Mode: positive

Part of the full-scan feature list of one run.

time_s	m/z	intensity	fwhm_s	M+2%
910	664.663	2.1e1	3	-
910	494.809	2.0e1	6	-
910	555.577	1.4e1	5	-
910	528.544	1.2e1	4	-
911	550.541	4.4e1	6	-
911	138.980	4.2e1	12	-
911	508.494	3.1e1	2	-
911	114.018	2.8e1	12	-
911	532.487	2.8e1	12	-
911	584.513	1.6e1	5	-
911	668.647	1.4e1	5	-
911	706.714	1.0e1	5	-
911	496.491	3.5e1	9	-
911	644.605	2.2e1	3	-
911	523.499	2.0e1	11	-
911	258.912	2.0e1	4	-
911	539.195	1.8e1	2	-
911	500.522	1.3e1	3	-
911	282.917	1.1e1	4	-
911	471.326	8.1e0	4	-
911	687.129	7.1e0	6	-
911	254.918	7.1e0	4	-
912	577.542	2.0e1	7	-
912	649.637	1.8e1	4	-
912	394.352	7.1e0	6	-
912	453.786	4.4e1	7	-
912	662.672	3.3e1	6	-
912	525.519	2.4e1	4	-
912	556.448	1.6e1	3	-
913	494.471	2.6e1	8	-
913	113.520	1.6e1	12	-
913	588.550	3.2e1	7	-
913	624.634	2.8e1	4	-
913	535.500	2.4e1	5	-
913	125.976	1.9e1	6	-
914	110.018	4.1e1	23	-
914	117.963	3.3e1	24	-
914	632.606	3.0e1	6	-
914	541.554	1.5e1	3	-
914	102.010	1.0e1	2	-
914	552.545	5.1e1	5	-
914	574.539	3.7e1	6	-
914	616.591	2.7e1	10	-
914	156.994	2.6e1	8	-
914	498.508	2.0e1	3	-
914	674.665	1.9e1	8	-
914	521.479	1.9e1	4	-
914	686.665	1.9e1	5	-
914	505.269	1.7e1	3	-
914	113.516	1.7e1	6	-
914	690.690	1.7e1	5	-
914	112.110	1.2e1	4	-
915	510.494	3.9e1	4	-
915	541.209	3.5e1	17	-
915	506.466	2.8e1	2	-
915	484.485	2.5e1	3	-
915	553.555	2.3e1	4	-
915	577.565	2.0e1	2	-
915	688.689	1.8e1	5	-
915	105.958	1.2e1	10	-
915	590.561	4.8e1	9	-
915	648.641	3.1e1	6	-
915	572.525	2.6e1	11	-
915	109.519	1.3e1	21	-
916	560.520	3.2e1	16	-
916	593.594	2.6e1	11	-
916	676.674	2.0e1	3	-
916	480.457	2.0e1	3	-
916	644.619	1.9e1	4	-
916	639.174	1.3e1	4	-
916	456.447	1.2e1	4	-
916	604.582	4.6e1	23	-
916	548.526	4.5e1	15	-
916	138.980	4.4e1	20	-
916	580.574	4.1e1	4	-
916	100.960	2.6e1	3	-
916	638.654	2.4e1	5	-
916	595.607	1.6e1	4	-
917	566.570	5.1e1	11	-
917	620.619	3.8e1	12	-
917	596.607	3.3e1	5	-
917	258.915	1.5e1	4	-
917	112.342	9.7e0	4	-
917	453.785	3.9e1	9	-
917	498.497	2.5e1	7	-
917	295.889	1.1e1	5	-
917	484.375	1.1e1	3	-
918	101.509	5.2e1	23	-
918	624.642	3.3e1	5	-
918	549.516	2.7e1	19	-
918	537.517	2.5e1	8	-
918	509.480	2.2e1	6	-
918	492.450	2.1e1	8	-
918	507.469	1.6e1	7	-
918	357.264	1.4e1	7	-
918	442.440	1.0e1	4	-
918	147.945	9.9e0	5	-
918	554.557	3.9e1	5	-
918	562.529	3.8e1	4	-
918	508.272	2.1e1	7	-
918	598.553	2.0e1	6	-
918	136.027	1.4e1	5	-
918	111.278	1.4e1	13	-
918	483.462	1.2e1	3	-
919	496.483	3.1e1	8	-
919	678.687	2.1e1	6	-
919	615.555	1.9e1	4	-
919	625.633	1.8e1	3	-
919	473.331	9.1e0	6	-
919	338.348	3.4e1	7	-
919	581.596	2.1e1	7	-
919	445.326	1.2e1	3	-
920	622.620	3.8e1	9	-
920	554.181	3.4e1	3	-
920	569.184	2.9e1	4	-
920	314.283	1.8e1	7	-
920	558.503	1.8e1	6	-
920	705.711	1.1e1	6	-
920	620.607	3.7e1	7	-
920	512.520	3.3e1	8	-
920	494.812	2.2e1	5	-
920	102.509	1.4e1	21	-
920	659.647	1.3e1	5	-
921	662.657	3.3e1	7	-
921	100.964	2.2e1	5	-
921	520.485	3.5e1	6	-
921	114.015	3.3e1	10	-
921	441.322	3.1e1	3	-
921	103.958	2.5e1	5	-
921	570.595	1.8e1	7	-
921	543.200	1.5e1	6	-
921	679.687	1.4e1	4	-
921	542.461	1.3e1	4	-
921	701.704	9.1e0	6	-
922	580.590	5.2e1	7	-
922	522.500	4.6e1	10	-
922	632.609	3.3e1	5	-
922	658.642	2.9e1	8	-
922	541.555	1.7e1	4	-
922	113.522	1.7e1	6	-
922	101.509	4.8e1	20	-
922	561.516	2.0e1	4	-
922	673.632	1.8e1	8	-
923	607.599	2.9e1	12	-
923	258.903	1.7e1	5	-
923	450.389	1.2e1	4	-
923	207.015	8.1e0	5	-
923	217.107	8.1e0	5	-
923	660.642	2.8e1	4	-
923	656.620	1.8e1	5	-
923	631.603	1.7e1	5	-
923	730.702	1.7e1	4	-
923	521.484	1.7e1	5	-
923	533.514	1.3e1	3	-
923	685.658	9.7e0	7	-
924	494.477	3.7e1	7	-
924	523.509	2.2e1	6	-
924	615.567	1.7e1	3	-
924	620.615	4.2e1	3	-
924	624.635	4.0e1	8	-
924	546.507	3.5e1	5	-
924	602.569	3.5e1	12	-
924	591.575	2.4e1	4	-
924	593.584	2.3e1	9	-
924	544.478	1.8e1	6	-
924	519.477	1.4e1	6	-
924	341.267	1.0e1	4	-
924	131.532	9.5e0	8	-
925	560.523	4.3e1	21	-
925	596.615	4.1e1	6	-
925	146.979	3.4e1	4	-
925	639.152	1.2e1	5	-
925	663.452	1.0e1	7	-
925	619.438	8.1e0	3	-
925	526.543	4.3e1	8	-
925	671.637	1.4e1	4	-
925	224.993	1.4e1	5	-
925	111.972	9.4e0	4	-
925	207.022	8.1e0	3	-
926	510.494	4.7e1	7	-
926	618.593	3.7e1	5	-
926	100.961	3.1e1	14	-
926	140.964	3.1e1	6	-
926	547.510	2.6e1	9	-
926	487.366	1.0e1	5	-
926	534.504	4.8e1	6	-
926	606.602	4.1e1	4	-
926	648.637	3.9e1	12	-
926	286.912	2.6e1	3	-
926	468.459	2.3e1	7	-
927	580.580	5.0e1	10	-
927	142.993	3.7e1	8	-
927	637.643	1.9e1	4	-
927	495.468	1.9e1	3	-
927	385.315	1.7e1	6	-
927	240.883	9.1e0	4	-
927	245.882	4.7e1	12	-
927	554.569	4.4e1	7	-
927	582.596	3.7e1	13	-
927	146.983	3.6e1	7	-
